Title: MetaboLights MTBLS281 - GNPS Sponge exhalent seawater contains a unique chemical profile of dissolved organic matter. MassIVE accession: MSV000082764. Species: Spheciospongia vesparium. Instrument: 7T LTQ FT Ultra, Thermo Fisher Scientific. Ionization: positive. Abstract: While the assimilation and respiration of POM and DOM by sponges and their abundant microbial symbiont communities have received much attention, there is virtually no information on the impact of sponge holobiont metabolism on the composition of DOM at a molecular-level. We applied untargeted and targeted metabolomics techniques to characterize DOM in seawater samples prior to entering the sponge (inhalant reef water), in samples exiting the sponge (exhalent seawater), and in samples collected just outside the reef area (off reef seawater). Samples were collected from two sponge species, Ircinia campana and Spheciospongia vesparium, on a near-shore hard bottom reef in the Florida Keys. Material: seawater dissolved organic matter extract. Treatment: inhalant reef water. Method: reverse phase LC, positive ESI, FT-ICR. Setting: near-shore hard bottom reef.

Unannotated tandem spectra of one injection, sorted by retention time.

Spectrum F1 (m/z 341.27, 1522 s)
• 280.996 → 21.5,
• 285.170 → 14.3,
• 297.178 → 21.3,
• 298.329 → 16.5,
• 299.174 → 18.7,
• 313.315 → 17.8,
• 323.147 → 100.0,
• 324.253 → 46.9,
• 325.058 → 16.4,
• 326.206 → 19.8

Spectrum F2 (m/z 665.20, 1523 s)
• 323.989 → 30.4,
• 346.299 → 41.2,
• 604.898 → 34.6,
• 620.409 → 29.6,
• 629.241 → 80.6,
• 629.809 → 29.8,
• 633.616 → 29.7,
• 646.134 → 78.7,
• 647.028 → 100.0,
• 647.813 → 40.0

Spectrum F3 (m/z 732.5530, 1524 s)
• 499.061 → 47.8,
• 515.327 → 31.4,
• 572.130 → 57.8,
• 582.095 → 100.0,
• 674.865 → 34.3,
• 686.992 → 31.4,
• 696.851 → 60.5,
• 713.929 → 61.7,
• 714.433 → 95.4,
• 715.184 → 68.1

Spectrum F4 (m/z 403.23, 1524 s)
• 268.973 → 4.2,
• 272.990 → 12.8,
• 328.943 → 100.0,
• 343.265 → 5.3,
• 359.214 → 10.5,
• 361.016 → 20.4,
• 367.235 → 8.3,
• 376.422 → 6.1,
• 385.010 → 36.8,
• 386.176 → 4.5

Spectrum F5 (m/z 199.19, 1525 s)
• 83.977 → 27.0,
• 96.867 → 18.8,
• 98.003 → 33.9,
• 107.920 → 18.0,
• 139.052 → 31.3,
• 157.007 → 34.9,
• 171.015 → 40.6,
• 181.108 → 100.0,
• 182.154 → 20.7,
• 184.236 → 24.2

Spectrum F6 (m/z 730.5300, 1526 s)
• 496.036 → 30.3,
• 589.501 → 42.5,
• 650.287 → 29.6,
• 665.276 → 26.6,
• 671.485 → 41.9,
• 686.053 → 27.9,
• 694.331 → 36.8,
• 702.233 → 33.3,
• 712.181 → 100.0,
• 712.901 → 25.5

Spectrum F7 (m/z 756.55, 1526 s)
• 509.325 → 28.8,
• 522.500 → 34.4,
• 539.252 → 32.8,
• 543.417 → 49.3,
• 619.686 → 27.9,
• 620.804 → 29.1,
• 697.594 → 53.9,
• 698.975 → 31.4,
• 738.218 → 100.0,
• 739.087 → 63.2

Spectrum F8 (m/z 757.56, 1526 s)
• 331.171 → 37.3,
• 461.980 → 38.9,
• 567.211 → 37.5,
• 596.039 → 100.0,
• 677.062 → 51.4,
• 701.092 → 44.9,
• 721.140 → 43.8,
• 724.971 → 92.3,
• 739.400 → 62.1,
• 740.400 → 37.6

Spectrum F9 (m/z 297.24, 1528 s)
• 224.258 → 12.8,
• 237.175 → 14.6,
• 239.114 → 14.5,
• 241.108 → 13.0,
• 252.123 → 12.6,
• 256.059 → 11.7,
• 261.196 → 13.0,
• 269.221 → 32.1,
• 279.134 → 100.0,
• 280.190 → 33.1

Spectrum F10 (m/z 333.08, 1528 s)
• 261.243 → 12.7,
• 271.182 → 13.9,
• 273.118 → 12.9,
• 275.295 → 12.9,
• 287.081 → 26.6,
• 289.193 → 19.3,
• 305.168 → 21.2,
• 314.218 → 70.7,
• 315.104 → 100.0,
• 316.240 → 18.4

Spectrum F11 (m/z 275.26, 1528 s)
• 106.930 → 62.6,
• 215.127 → 20.2,
• 216.101 → 13.7,
• 229.078 → 19.2,
• 229.993 → 13.8,
• 231.206 → 18.5,
• 245.215 → 14.3,
• 247.216 → 30.9,
• 257.072 → 100.0,
• 258.112 → 29.2

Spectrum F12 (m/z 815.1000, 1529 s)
• 284.205 → 33.3,
• 481.494 → 24.3,
• 733.470 → 51.5,
• 735.248 → 23.3,
• 768.973 → 44.3,
• 770.110 → 33.4,
• 771.034 → 52.6,
• 786.452 → 44.0,
• 796.526 → 100.0,
• 797.410 → 45.0

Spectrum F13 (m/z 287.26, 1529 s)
• 227.161 → 12.7,
• 228.093 → 14.2,
• 241.026 → 13.7,
• 242.138 → 13.1,
• 243.248 → 16.0,
• 244.063 → 19.2,
• 246.053 → 11.2,
• 259.192 → 24.6,
• 269.132 → 100.0,
• 270.169 → 20.0

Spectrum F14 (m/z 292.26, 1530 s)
• 219.059 → 100.0,
• 230.158 → 2.8,
• 232.054 → 4.1,
• 236.190 → 2.7,
• 246.118 → 5.7,
• 248.209 → 2.9,
• 257.219 → 3.1,
• 264.155 → 4.2,
• 274.064 → 21.8,
• 275.162 → 13.4

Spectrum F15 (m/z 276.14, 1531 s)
• 176.151 → 12.4,
• 217.193 → 12.0,
• 229.965 → 16.2,
• 231.123 → 11.8,
• 232.156 → 20.0,
• 232.988 → 10.5,
• 234.009 → 17.4,
• 248.162 → 13.7,
• 258.178 → 100.0,
• 259.067 → 33.2

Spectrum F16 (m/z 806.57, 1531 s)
• 527.980 → 31.9,
• 596.903 → 33.7,
• 656.756 → 44.5,
• 671.335 → 31.6,
• 702.156 → 34.4,
• 762.197 → 84.9,
• 763.911 → 33.0,
• 776.927 → 33.4,
• 788.015 → 100.0,
• 788.698 → 54.9

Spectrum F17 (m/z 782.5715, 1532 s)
• 383.236 → 36.0,
• 592.113 → 19.0,
• 597.464 → 19.3,
• 647.972 → 17.1,
• 666.097 → 20.8,
• 706.058 → 20.0,
• 725.240 → 24.9,
• 741.708 → 24.7,
• 751.217 → 29.3,
• 765.098 → 100.0

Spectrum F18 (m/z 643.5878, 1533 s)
• 414.167 → 16.7,
• 459.184 → 16.7,
• 517.103 → 19.5,
• 575.216 → 34.7,
• 582.259 → 29.9,
• 597.158 → 18.7,
• 599.264 → 55.3,
• 600.305 → 19.1,
• 625.151 → 100.0,
• 626.053 → 29.2

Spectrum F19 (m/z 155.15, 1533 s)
• 72.894 → 100.0,
• 96.000 → 3.2,
• 109.046 → 5.1,
• 113.083 → 6.5,
• 123.033 → 2.6,
• 127.036 → 3.5,
• 136.892 → 13.1,
• 137.973 → 4.9

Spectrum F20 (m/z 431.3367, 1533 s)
• 359.180 → 3.6,
• 362.711 → 5.8,
• 367.280 → 3.5,
• 372.266 → 4.1,
• 387.183 → 8.1,
• 388.178 → 3.7,
• 395.175 → 6.0,
• 403.280 → 4.3,
• 413.262 → 100.0,
• 414.100 → 15.1

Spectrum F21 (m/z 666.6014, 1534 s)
• 292.727 → 39.7,
• 536.228 → 54.2,
• 598.512 → 43.9,
• 620.073 → 70.6,
• 622.456 → 67.9,
• 623.150 → 66.5,
• 638.233 → 50.0,
• 639.265 → 52.6,
• 648.241 → 42.0,
• 649.116 → 100.0

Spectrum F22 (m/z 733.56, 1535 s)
• 377.152 → 24.1,
• 415.434 → 27.2,
• 498.801 → 25.9,
• 651.267 → 23.1,
• 671.924 → 36.9,
• 678.729 → 30.1,
• 689.147 → 36.3,
• 690.474 → 26.2,
• 715.220 → 100.0,
• 716.261 → 81.7

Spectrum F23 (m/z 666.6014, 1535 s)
• 379.068 → 25.7,
• 413.166 → 28.4,
• 528.010 → 31.9,
• 535.257 → 22.8,
• 565.195 → 34.7,
• 621.588 → 29.5,
• 631.414 → 19.8,
• 632.090 → 23.8,
• 649.088 → 100.0,
• 649.862 → 33.3

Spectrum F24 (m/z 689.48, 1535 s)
• 462.339 → 16.1,
• 471.077 → 17.4,
• 516.500 → 15.9,
• 627.260 → 21.0,
• 631.179 → 28.4,
• 643.810 → 25.2,
• 645.229 → 35.9,
• 671.002 → 100.0,
• 671.854 → 65.4,
• 672.468 → 15.9

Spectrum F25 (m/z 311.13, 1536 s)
• 142.845 → 86.6,
• 251.229 → 20.9,
• 252.252 → 15.1,
• 265.151 → 18.1,
• 266.083 → 14.4,
• 266.958 → 16.2,
• 269.276 → 15.1,
• 283.204 → 23.3,
• 293.117 → 100.0,
• 293.941 → 24.7

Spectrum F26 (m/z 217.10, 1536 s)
• 144.993 → 34.9,
• 171.086 → 30.4,
• 173.159 → 40.0,
• 174.156 → 37.5,
• 174.974 → 58.7,
• 175.913 → 72.3,
• 188.120 → 40.2,
• 189.166 → 100.0,
• 199.077 → 65.7,
• 200.194 → 34.1

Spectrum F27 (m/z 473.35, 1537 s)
• 413.285 → 100.0,
• 417.216 → 5.4,
• 427.039 → 14.0,
• 429.084 → 17.6,
• 430.369 → 4.6,
• 431.264 → 70.4,
• 436.965 → 6.7,
• 441.405 → 9.7,
• 455.214 → 20.7,
• 456.197 → 8.8

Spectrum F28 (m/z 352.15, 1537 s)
• 268.185 → 7.6,
• 308.194 → 11.6,
• 309.080 → 7.8,
• 310.083 → 9.6,
• 311.172 → 9.4,
• 324.127 → 14.2,
• 325.046 → 8.3,
• 333.189 → 21.6,
• 334.080 → 100.0,
• 335.081 → 20.6

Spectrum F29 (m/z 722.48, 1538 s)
• 390.222 → 53.9,
• 392.382 → 32.5,
• 564.158 → 45.8,
• 590.398 → 67.0,
• 608.172 → 29.1,
• 679.622 → 39.6,
• 680.307 → 33.5,
• 686.788 → 26.8,
• 703.130 → 41.8,
• 704.210 → 100.0

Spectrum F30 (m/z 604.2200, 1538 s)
• 231.140 → 40.2,
• 387.405 → 54.8,
• 443.194 → 45.2,
• 559.188 → 77.3,
• 560.196 → 51.4,
• 569.509 → 61.5,
• 585.189 → 100.0,
• 585.819 → 71.1,
• 586.517 → 64.9,
• 587.300 → 52.1

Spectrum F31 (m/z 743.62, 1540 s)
• 483.324 → 77.0,
• 487.072 → 50.0,
• 491.164 → 51.3,
• 610.672 → 49.1,
• 615.010 → 56.7,
• 662.014 → 59.3,
• 700.430 → 61.2,
• 708.369 → 55.7,
• 725.523 → 86.3,
• 726.312 → 100.0

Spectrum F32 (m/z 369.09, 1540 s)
• 266.229 → 7.6,
• 311.097 → 100.0,
• 322.267 → 9.6,
• 323.182 → 7.9,
• 324.136 → 16.0,
• 325.120 → 11.3,
• 326.097 → 8.6,
• 340.999 → 10.2,
• 350.224 → 33.6,
• 351.231 → 43.7

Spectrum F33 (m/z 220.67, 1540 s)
• 162.008 → 14.7,
• 174.987 → 15.2,
• 177.037 → 17.2,
• 178.015 → 35.8,
• 179.039 → 46.9,
• 192.206 → 21.7,
• 193.136 → 24.4,
• 202.101 → 87.4,
• 203.028 → 100.0,
• 204.094 → 42.1

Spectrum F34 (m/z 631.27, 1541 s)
• 311.233 → 20.2,
• 343.061 → 100.0,
• 463.012 → 17.5,
• 572.163 → 11.9,
• 585.011 → 27.1,
• 587.125 → 14.9,
• 588.344 → 15.6,
• 612.105 → 11.4,
• 613.507 → 18.8,
• 615.400 → 8.5

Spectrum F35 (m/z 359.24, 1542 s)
• 271.099 → 12.2,
• 301.194 → 9.2,
• 313.182 → 11.3,
• 314.188 → 7.9,
• 315.276 → 18.6,
• 316.174 → 11.0,
• 323.140 → 9.3,
• 331.149 → 9.8,
• 340.999 → 100.0,
• 342.138 → 29.9

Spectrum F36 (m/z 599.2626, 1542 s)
• 311.102 → 100.0,
• 371.257 → 5.2,
• 431.200 → 16.1,
• 471.287 → 5.8,
• 553.370 → 6.6,
• 555.310 → 12.6,
• 556.241 → 4.5,
• 562.998 → 6.5,
• 581.101 → 14.9,
• 582.198 → 7.0

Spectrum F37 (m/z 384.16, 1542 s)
• 316.201 → 12.0,
• 322.185 → 7.7,
• 325.155 → 11.3,
• 338.164 → 27.6,
• 340.083 → 26.0,
• 342.161 → 14.4,
• 348.243 → 9.4,
• 352.236 → 8.4,
• 366.170 → 100.0,
• 367.197 → 14.7

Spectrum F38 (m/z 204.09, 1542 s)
• 125.938 → 71.8,
• 138.039 → 11.7,
• 144.087 → 4.8,
• 162.105 → 12.1,
• 163.017 → 3.9,
• 167.984 → 32.8,
• 176.165 → 8.4,
• 186.006 → 100.0,
• 187.176 → 10.5,
• 188.971 → 10.1

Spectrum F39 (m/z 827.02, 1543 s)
• 449.062 → 38.5,
• 537.459 → 29.9,
• 559.093 → 30.3,
• 589.332 → 53.4,
• 644.280 → 49.3,
• 781.138 → 44.4,
• 783.594 → 43.1,
• 808.381 → 70.2,
• 809.200 → 100.0,
• 815.036 → 74.3

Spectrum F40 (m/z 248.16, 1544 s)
• 178.199 → 9.7,
• 187.986 → 7.4,
• 189.109 → 7.4,
• 202.156 → 12.1,
• 204.023 → 8.0,
• 206.919 → 8.3,
• 220.057 → 16.6,
• 230.103 → 100.0,
• 231.023 → 12.7,
• 233.125 → 7.4

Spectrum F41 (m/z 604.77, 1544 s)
• 384.420 → 35.4,
• 387.353 → 21.7,
• 467.304 → 26.3,
• 536.065 → 26.3,
• 541.387 → 29.7,
• 543.330 → 31.1,
• 545.643 → 42.7,
• 558.018 → 53.4,
• 586.342 → 100.0,
• 587.151 → 63.7

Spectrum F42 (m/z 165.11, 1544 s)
• 82.972 → 28.3,
• 109.058 → 3.4,
• 121.095 → 7.6,
• 121.911 → 13.1,
• 123.102 → 19.7,
• 123.922 → 80.3,
• 136.915 → 22.4,
• 147.076 → 16.9,
• 147.992 → 100.0,
• 150.005 → 3.6

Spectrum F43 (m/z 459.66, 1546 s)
• 343.049 → 33.1,
• 387.357 → 18.8,
• 397.239 → 17.4,
• 400.833 → 30.2,
• 402.277 → 32.6,
• 403.108 → 18.4,
• 415.500 → 39.9,
• 416.297 → 19.3,
• 441.231 → 100.0,
• 441.995 → 59.9

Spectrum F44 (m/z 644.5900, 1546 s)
• 347.304 → 15.7,
• 408.189 → 20.0,
• 411.265 → 16.9,
• 517.240 → 23.2,
• 545.098 → 15.6,
• 582.545 → 14.7,
• 583.619 → 15.5,
• 600.375 → 35.8,
• 626.165 → 100.0,
• 627.240 → 49.8

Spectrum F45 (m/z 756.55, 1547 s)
• 379.449 → 40.2,
• 622.912 → 31.1,
• 684.472 → 20.9,
• 710.084 → 31.8,
• 711.039 → 24.4,
• 712.303 → 44.9,
• 713.236 → 26.5,
• 725.296 → 43.5,
• 738.116 → 100.0,
• 738.648 → 25.0

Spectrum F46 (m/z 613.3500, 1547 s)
• 320.138 → 35.8,
• 427.002 → 50.2,
• 477.149 → 31.3,
• 485.073 → 48.1,
• 554.167 → 38.9,
• 567.213 → 63.8,
• 569.555 → 29.1,
• 595.166 → 100.0,
• 596.082 → 94.7,
• 596.687 → 35.0

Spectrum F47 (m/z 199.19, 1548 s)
• 82.974 → 30.5,
• 83.949 → 25.4,
• 96.031 → 20.0,
• 98.067 → 29.4,
• 129.106 → 18.1,
• 156.949 → 36.0,
• 171.125 → 18.8,
• 181.122 → 100.0,
• 182.023 → 28.0,
• 184.115 → 18.9

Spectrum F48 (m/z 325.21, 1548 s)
• 251.261 → 7.2,
• 268.032 → 25.8,
• 269.124 → 100.0,
• 281.197 → 9.9,
• 283.096 → 14.5,
• 297.159 → 14.3,
• 307.073 → 68.5,
• 308.037 → 9.3,
• 309.113 → 28.1,
• 310.148 → 6.6

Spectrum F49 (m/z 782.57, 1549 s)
• 301.940 → 60.5,
• 411.999 → 28.9,
• 438.330 → 37.6,
• 554.480 → 32.2,
• 662.057 → 37.7,
• 712.051 → 32.7,
• 736.026 → 31.6,
• 737.987 → 100.0,
• 750.960 → 40.9,
• 758.055 → 38.5

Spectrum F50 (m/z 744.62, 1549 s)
• 343.151 → 30.6,
• 381.325 → 26.3,
• 387.396 → 23.0,
• 558.789 → 22.4,
• 617.115 → 32.9,
• 669.794 → 22.8,
• 701.370 → 24.3,
• 707.879 → 22.4,
• 726.397 → 100.0,
• 727.189 → 47.8

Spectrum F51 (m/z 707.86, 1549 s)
• 548.397 → 44.1,
• 646.596 → 81.7,
• 647.238 → 53.7,
• 649.355 → 50.9,
• 661.364 → 62.8,
• 661.875 → 57.8,
• 672.195 → 77.3,
• 679.420 → 62.2,
• 689.148 → 72.1,
• 690.221 → 100.0

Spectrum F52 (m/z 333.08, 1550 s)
• 259.126 → 17.2,
• 273.156 → 36.0,
• 287.142 → 44.1,
• 289.088 → 23.0,
• 291.324 → 14.0,
• 297.161 → 16.2,
• 305.128 → 36.7,
• 314.234 → 56.7,
• 315.100 → 100.0,
• 316.076 → 18.4

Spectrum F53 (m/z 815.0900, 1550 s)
• 438.370 → 49.0,
• 492.898 → 37.7,
• 495.196 → 41.4,
• 671.462 → 43.0,
• 679.180 → 41.8,
• 732.889 → 37.2,
• 770.928 → 38.4,
• 785.509 → 43.8,
• 796.594 → 100.0,
• 798.232 → 77.9

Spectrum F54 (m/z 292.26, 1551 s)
• 219.119 → 100.0,
• 232.073 → 3.5,
• 246.151 → 5.3,
• 246.984 → 3.6,
• 249.011 → 4.7,
• 250.117 → 3.4,
• 251.053 → 4.6,
• 264.097 → 6.6,
• 274.144 → 25.7,
• 275.122 → 12.9

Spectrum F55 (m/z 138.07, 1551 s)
• 56.005 → 3.9,
• 68.926 → 4.8,
• 82.065 → 7.6,
• 93.072 → 4.1,
• 95.940 → 100.0,
• 96.911 → 32.5,
• 109.972 → 19.7,
• 111.001 → 12.0,
• 119.893 → 9.6,
• 120.897 → 13.3

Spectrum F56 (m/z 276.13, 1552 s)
• 204.215 → 14.8,
• 216.181 → 9.0,
• 217.209 → 12.3,
• 218.159 → 9.1,
• 230.101 → 22.0,
• 231.035 → 13.3,
• 231.966 → 18.8,
• 234.055 → 12.1,
• 258.114 → 100.0,
• 259.106 → 26.1

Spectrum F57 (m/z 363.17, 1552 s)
• 251.025 → 100.0,
• 305.089 → 12.3,
• 317.209 → 18.1,
• 319.114 → 17.3,
• 327.081 → 12.9,
• 335.100 → 13.9,
• 344.265 → 27.6,
• 345.131 → 81.2,
• 346.103 → 18.9,
• 349.368 → 11.7

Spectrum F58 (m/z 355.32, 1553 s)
• 296.180 → 17.2,
• 311.157 → 11.0,
• 312.144 → 9.1,
• 313.215 → 61.6,
• 314.206 → 100.0,
• 328.154 → 9.6,
• 331.164 → 9.1,
• 331.980 → 38.3,
• 337.126 → 60.6,
• 338.219 → 29.2

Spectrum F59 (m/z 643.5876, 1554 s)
• 343.304 → 58.7,
• 515.254 → 56.1,
• 527.100 → 43.8,
• 599.381 → 80.5,
• 600.457 → 63.0,
• 607.934 → 94.1,
• 625.026 → 100.0,
• 625.580 → 37.4,
• 626.084 → 77.1,
• 626.728 → 61.5

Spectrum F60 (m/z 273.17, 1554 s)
• 199.087 → 19.3,
• 214.060 → 18.0,
• 215.040 → 10.5,
• 227.148 → 15.6,
• 229.121 → 16.0,
• 231.064 → 22.9,
• 241.021 → 39.1,
• 245.217 → 23.7,
• 255.087 → 100.0,
• 256.244 → 39.4

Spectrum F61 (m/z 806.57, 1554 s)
• 385.141 → 72.2,
• 405.413 → 58.5,
• 416.326 → 46.2,
• 485.470 → 50.4,
• 538.806 → 48.2,
• 686.440 → 76.2,
• 708.042 → 40.9,
• 726.205 → 48.9,
• 770.503 → 100.0,
• 797.878 → 42.5

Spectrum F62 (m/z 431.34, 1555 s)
• 343.120 → 3.1,
• 362.996 → 6.1,
• 364.188 → 4.1,
• 371.210 → 6.0,
• 373.095 → 3.0,
• 385.140 → 3.2,
• 387.227 → 5.8,
• 403.126 → 4.0,
• 413.256 → 100.0,
• 414.093 → 11.3

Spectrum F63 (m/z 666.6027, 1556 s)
• 399.156 → 32.7,
• 530.080 → 24.4,
• 547.889 → 25.8,
• 622.337 → 29.3,
• 629.916 → 30.7,
• 638.194 → 26.7,
• 639.208 → 28.1,
• 648.433 → 100.0,
• 649.488 → 99.8,
• 656.804 → 37.8

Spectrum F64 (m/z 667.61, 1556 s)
• 450.026 → 48.3,
• 519.120 → 27.8,
• 595.462 → 25.9,
• 599.223 → 25.5,
• 603.385 → 42.6,
• 620.939 → 40.3,
• 623.185 → 100.0,
• 639.278 → 49.9,
• 649.317 → 79.3,
• 650.176 → 76.2

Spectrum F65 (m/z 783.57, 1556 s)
• 489.104 → 71.9,
• 525.694 → 44.1,
• 549.345 → 57.8,
• 702.195 → 47.7,
• 703.192 → 79.0,
• 715.186 → 65.8,
• 721.557 → 50.6,
• 747.332 → 51.2,
• 765.139 → 100.0,
• 765.898 → 43.4

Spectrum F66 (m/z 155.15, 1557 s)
• 72.893 → 100.0,
• 94.039 → 2.5,
• 108.932 → 8.8,
• 112.957 → 10.9,
• 126.991 → 4.1,
• 136.984 → 10.0,
• 137.860 → 4.0

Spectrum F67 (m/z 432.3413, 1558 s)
• 340.261 → 6.5,
• 354.034 → 9.1,
• 387.047 → 12.1,
• 388.221 → 10.5,
• 389.291 → 11.1,
• 391.217 → 63.6,
• 396.075 → 7.7,
• 408.988 → 12.5,
• 414.199 → 100.0,
• 415.164 → 29.2

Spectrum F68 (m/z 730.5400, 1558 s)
• 255.284 → 100.0,
• 414.138 → 36.6,
• 509.163 → 40.5,
• 577.113 → 38.5,
• 589.389 → 60.8,
• 684.074 → 58.3,
• 694.263 → 38.0,
• 695.025 → 54.8,
• 712.267 → 86.2,
• 712.994 → 84.1

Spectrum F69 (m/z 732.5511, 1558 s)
• 289.073 → 47.0,
• 347.317 → 40.1,
• 387.138 → 83.7,
• 470.063 → 41.5,
• 481.319 → 41.9,
• 632.177 → 48.6,
• 665.062 → 100.0,
• 710.745 → 50.7,
• 714.919 → 93.3,
• 715.438 → 61.7

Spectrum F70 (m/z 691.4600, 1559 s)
• 463.189 → 20.1,
• 593.301 → 3.1,
• 603.183 → 4.9,
• 609.718 → 2.2,
• 631.203 → 2.1,
• 632.502 → 2.4,
• 644.707 → 1.9,
• 655.108 → 2.3,
• 673.293 → 4.4,
• 691.470 → 100.0

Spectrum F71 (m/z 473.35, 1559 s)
• 413.238 → 67.7,
• 427.175 → 5.4,
• 429.150 → 13.8,
• 430.233 → 10.5,
• 431.193 → 100.0,
• 437.055 → 16.2,
• 445.084 → 6.0,
• 453.856 → 6.3,
• 455.226 → 32.3,
• 456.333 → 16.7

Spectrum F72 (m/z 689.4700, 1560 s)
• 359.300 → 31.6,
• 365.064 → 34.2,
• 562.734 → 39.5,
• 570.692 → 44.6,
• 609.129 → 60.1,
• 621.904 → 43.1,
• 644.043 → 39.0,
• 671.134 → 92.2,
• 672.093 → 100.0,
• 689.478 → 50.1

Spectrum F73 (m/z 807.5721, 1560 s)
• 392.915 → 30.6,
• 696.696 → 34.3,
• 746.116 → 37.7,
• 761.400 → 37.4,
• 763.402 → 69.9,
• 764.117 → 29.8,
• 771.163 → 32.8,
• 777.606 → 33.4,
• 788.924 → 100.0,
• 792.357 → 36.4

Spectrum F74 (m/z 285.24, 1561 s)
• 216.956 → 7.5,
• 225.091 → 4.1,
• 235.133 → 13.4,
• 239.159 → 5.6,
• 243.017 → 5.5,
• 253.022 → 100.0,
• 257.057 → 5.1,
• 267.037 → 34.6,
• 268.147 → 11.2,
• 271.052 → 6.5

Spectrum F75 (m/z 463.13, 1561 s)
• 343.149 → 20.5,
• 402.181 → 27.9,
• 403.296 → 19.2,
• 418.200 → 21.8,
• 419.143 → 55.3,
• 427.380 → 34.8,
• 434.322 → 17.9,
• 444.304 → 100.0,
• 445.271 → 99.1,
• 446.269 → 21.8

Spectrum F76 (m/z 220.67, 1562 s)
• 162.057 → 13.2,
• 175.136 → 14.8,
• 176.071 → 14.2,
• 177.218 → 13.4,
• 178.100 → 36.4,
• 179.208 → 19.1,
• 192.105 → 20.5,
• 202.139 → 87.6,
• 203.067 → 100.0,
• 204.119 → 33.1

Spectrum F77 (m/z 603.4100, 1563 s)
• 375.261 → 100.0,
• 467.140 → 7.1,
• 489.323 → 7.1,
• 515.247 → 16.9,
• 525.157 → 7.2,
• 543.046 → 8.9,
• 559.275 → 13.0,
• 580.958 → 8.3,
• 585.281 → 46.2,
• 586.209 → 20.8

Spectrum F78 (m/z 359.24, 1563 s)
• 227.082 → 12.7,
• 287.103 → 15.3,
• 313.182 → 12.7,
• 315.136 → 26.7,
• 316.071 → 13.0,
• 331.157 → 20.3,
• 340.245 → 13.3,
• 341.135 → 100.0,
• 342.119 → 47.9,
• 342.878 → 13.0

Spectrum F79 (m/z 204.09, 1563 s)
• 125.922 → 64.0,
• 137.994 → 10.5,
• 148.015 → 5.9,
• 162.112 → 13.3,
• 163.158 → 6.0,
• 167.911 → 33.7,
• 176.030 → 16.2,
• 185.983 → 100.0,
• 187.098 → 7.5,
• 189.089 → 9.3

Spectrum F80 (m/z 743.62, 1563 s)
• 287.993 → 21.4,
• 399.172 → 22.4,
• 500.370 → 21.7,
• 513.081 → 18.0,
• 660.957 → 22.2,
• 675.034 → 17.5,
• 684.227 → 17.7,
• 698.016 → 20.7,
• 725.219 → 100.0,
• 726.456 → 33.9

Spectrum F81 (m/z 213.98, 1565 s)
• 153.935 → 14.6,
• 158.114 → 17.9,
• 168.083 → 30.5,
• 172.091 → 19.7,
• 172.884 → 100.0,
• 186.017 → 19.2,
• 194.983 → 26.9,
• 196.021 → 64.6,
• 196.998 → 12.0,
• 199.118 → 11.1

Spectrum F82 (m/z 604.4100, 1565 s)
• 375.189 → 95.4,
• 376.325 → 72.2,
• 541.931 → 21.3,
• 558.183 → 46.8,
• 560.262 → 43.6,
• 561.223 → 42.7,
• 567.928 → 44.0,
• 577.504 → 21.4,
• 586.103 → 100.0,
• 587.177 → 55.0

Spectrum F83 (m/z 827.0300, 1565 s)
• 386.380 → 69.5,
• 427.418 → 63.2,
• 491.050 → 54.0,
• 515.278 → 100.0,
• 691.232 → 57.0,
• 708.274 → 70.4,
• 742.867 → 68.8,
• 768.180 → 94.4,
• 797.138 → 57.6,
• 808.204 → 89.9

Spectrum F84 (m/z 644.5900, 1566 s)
• 373.051 → 18.5,
• 498.712 → 21.8,
• 517.405 → 16.5,
• 598.307 → 23.1,
• 600.055 → 43.7,
• 601.144 → 24.9,
• 617.379 → 18.8,
• 625.852 → 17.0,
• 626.628 → 100.0,
• 627.227 → 23.5

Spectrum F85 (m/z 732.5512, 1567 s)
• 383.673 → 39.6,
• 476.244 → 43.4,
• 536.102 → 37.2,
• 660.465 → 34.5,
• 672.375 → 40.1,
• 673.927 → 42.0,
• 685.985 → 59.7,
• 686.623 → 39.0,
• 688.652 → 83.1,
• 714.180 → 100.0

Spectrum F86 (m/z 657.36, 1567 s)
• 344.324 → 11.8,
• 353.205 → 14.6,
• 383.184 → 14.8,
• 540.796 → 15.1,
• 596.372 → 13.6,
• 600.481 → 14.5,
• 613.434 → 24.0,
• 621.378 → 27.2,
• 639.180 → 59.1,
• 657.367 → 100.0

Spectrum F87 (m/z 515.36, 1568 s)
• 287.218 → 57.1,
• 387.206 → 14.5,
• 446.933 → 29.3,
• 454.137 → 20.5,
• 456.286 → 19.5,
• 471.143 → 57.8,
• 472.139 → 22.2,
• 479.266 → 29.0,
• 497.095 → 100.0,
• 498.249 → 51.4

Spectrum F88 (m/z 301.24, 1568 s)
• 241.070 → 52.5,
• 242.180 → 14.3,
• 255.209 → 15.0,
• 256.259 → 15.7,
• 257.061 → 15.1,
• 258.096 → 15.5,
• 258.946 → 99.3,
• 273.108 → 18.0,
• 283.075 → 100.0,
• 284.068 → 39.2

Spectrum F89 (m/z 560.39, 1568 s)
• 331.164 → 82.5,
• 487.366 → 19.9,
• 489.102 → 19.9,
• 513.929 → 38.3,
• 515.270 → 44.5,
• 516.077 → 32.6,
• 524.270 → 21.5,
• 525.060 → 30.2,
• 542.167 → 100.0,
• 543.211 → 69.0

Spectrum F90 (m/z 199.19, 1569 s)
• 80.879 → 28.7,
• 82.929 → 24.1,
• 94.929 → 19.2,
• 111.057 → 29.2,
• 153.033 → 19.8,
• 154.188 → 17.2,
• 156.960 → 16.8,
• 171.018 → 47.2,
• 181.130 → 100.0,
• 182.029 → 21.4

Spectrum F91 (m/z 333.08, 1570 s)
• 272.061 → 12.6,
• 286.275 → 11.8,
• 287.183 → 28.2,
• 288.259 → 15.4,
• 289.224 → 22.0,
• 297.135 → 13.5,
• 305.109 → 16.2,
• 314.130 → 42.3,
• 315.041 → 100.0,
• 315.978 → 15.3

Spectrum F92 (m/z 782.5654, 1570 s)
• 407.084 → 63.1,
• 664.375 → 52.1,
• 666.677 → 74.0,
• 702.366 → 48.6,
• 724.129 → 57.1,
• 736.989 → 58.2,
• 738.139 → 66.3,
• 746.036 → 58.3,
• 764.066 → 100.0,
• 765.135 → 65.3

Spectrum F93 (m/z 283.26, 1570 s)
• 219.134 → 28.1,
• 223.079 → 12.8,
• 224.157 → 15.2,
• 237.127 → 61.1,
• 239.081 → 12.4,
• 239.996 → 15.1,
• 240.916 → 11.5,
• 255.149 → 20.4,
• 265.160 → 100.0,
• 266.103 → 34.6

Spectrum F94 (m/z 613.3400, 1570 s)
• 295.998 → 16.8,
• 532.316 → 15.2,
• 544.940 → 17.8,
• 549.155 → 16.6,
• 552.966 → 15.3,
• 566.829 → 25.2,
• 570.300 → 62.1,
• 577.292 → 27.9,
• 595.273 → 100.0,
• 596.337 → 48.3

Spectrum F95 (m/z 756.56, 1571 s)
• 379.161 → 38.5,
• 566.218 → 36.0,
• 598.374 → 24.6,
• 637.478 → 31.1,
• 682.819 → 25.2,
• 696.445 → 37.4,
• 712.493 → 39.0,
• 720.312 → 31.6,
• 725.013 → 28.4,
• 738.285 → 100.0

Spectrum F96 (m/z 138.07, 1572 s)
• 67.046 → 8.1,
• 94.051 → 11.7,
• 95.017 → 9.2,
• 95.857 → 100.0,
• 96.895 → 58.4,
• 109.971 → 27.7,
• 111.061 → 8.2,
• 120.010 → 33.8,
• 121.000 → 47.1,
• 136.016 → 12.8

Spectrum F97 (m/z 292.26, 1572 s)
• 219.134 → 100.0,
• 234.149 → 3.6,
• 246.192 → 7.7,
• 247.030 → 3.6,
• 248.245 → 5.3,
• 250.167 → 4.2,
• 264.087 → 5.3,
• 265.214 → 2.5,
• 274.103 → 40.4,
• 275.144 → 11.5

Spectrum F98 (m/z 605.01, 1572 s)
• 327.330 → 14.2,
• 444.694 → 10.0,
• 462.311 → 11.9,
• 530.893 → 9.8,
• 559.215 → 21.0,
• 560.202 → 12.7,
• 561.327 → 15.8,
• 568.766 → 15.3,
• 586.257 → 35.7,
• 587.145 → 100.0

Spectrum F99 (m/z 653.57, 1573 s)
• 269.237 → 31.1,
• 301.346 → 57.0,
• 362.251 → 24.0,
• 421.036 → 24.3,
• 591.157 → 27.8,
• 606.723 → 22.3,
• 609.014 → 67.4,
• 610.046 → 22.6,
• 634.883 → 100.0,
• 636.221 → 67.4

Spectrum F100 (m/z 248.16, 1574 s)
• 188.157 → 13.0,
• 189.014 → 17.2,
• 190.117 → 10.4,
• 202.122 → 12.5,
• 203.140 → 12.4,
• 204.062 → 12.8,
• 206.104 → 13.7,
• 220.148 → 17.4,
• 230.052 → 100.0,
• 231.141 → 23.7
